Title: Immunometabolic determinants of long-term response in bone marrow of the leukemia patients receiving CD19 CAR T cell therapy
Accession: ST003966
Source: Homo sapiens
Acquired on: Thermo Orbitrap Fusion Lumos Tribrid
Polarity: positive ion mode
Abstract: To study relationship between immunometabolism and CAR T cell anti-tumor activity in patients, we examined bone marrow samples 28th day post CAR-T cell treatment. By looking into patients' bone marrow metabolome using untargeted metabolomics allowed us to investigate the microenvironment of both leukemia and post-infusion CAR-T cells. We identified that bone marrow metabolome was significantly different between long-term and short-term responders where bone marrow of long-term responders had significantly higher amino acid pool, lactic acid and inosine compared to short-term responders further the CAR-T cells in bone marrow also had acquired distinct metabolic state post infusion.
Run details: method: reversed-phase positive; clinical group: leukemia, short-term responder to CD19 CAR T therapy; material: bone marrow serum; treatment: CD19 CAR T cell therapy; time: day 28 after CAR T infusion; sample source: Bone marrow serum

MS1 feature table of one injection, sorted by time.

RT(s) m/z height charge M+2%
541 456.3533 2.4e6 1 -
541 566.4008 1.0e6 2 -
542 768.5386 2.3e6 - -
542 419.3020 1.3e6 - -
542 420.3064 9.0e5 - -
542 112.0184 3.0e6 - -
542 178.2891 1.5e6 - -
543 463.2329 5.3e6 1 -
543 460.2039 3.0e6 1 -
543 526.2647 2.8e6 1 -
543 412.3271 1.7e6 1 -
543 255.1955 1.3e6 - -
543 237.1851 1.2e6 - -
543 442.3193 8.6e5 2 -
543 531.2203 8.1e5 - -
543 311.1856 3.4e6 - -
543 398.3267 2.7e6 1 -
543 331.0024 2.4e6 - -
544 440.2775 2.4e6 1 -
544 251.0002 9.6e5 - -
544 171.1380 8.3e5 - -
544 822.5784 8.3e5 - -
544 778.5520 1.6e6 - -
545 112.0179 3.8e6 - -
545 172.1696 1.9e6 - -
545 362.2174 1.9e6 - -
546 378.2405 1.5e6 1 -
546 390.2488 8.3e5 - -
546 734.5261 2.5e6 1 11
546 683.4737 8.5e5 2 -
546 705.4867 8.5e5 1 -
546 480.2131 7.9e5 - -
546 779.5553 7.9e5 - -
548 581.4056 8.5e5 2 -
548 690.4999 3.0e6 1 10
548 559.3924 1.1e6 - -
549 548.3714 1.7e6 - -
549 639.4479 9.6e5 2 -
550 194.1176 4.1e6 - -
550 537.3797 1.6e6 2 -
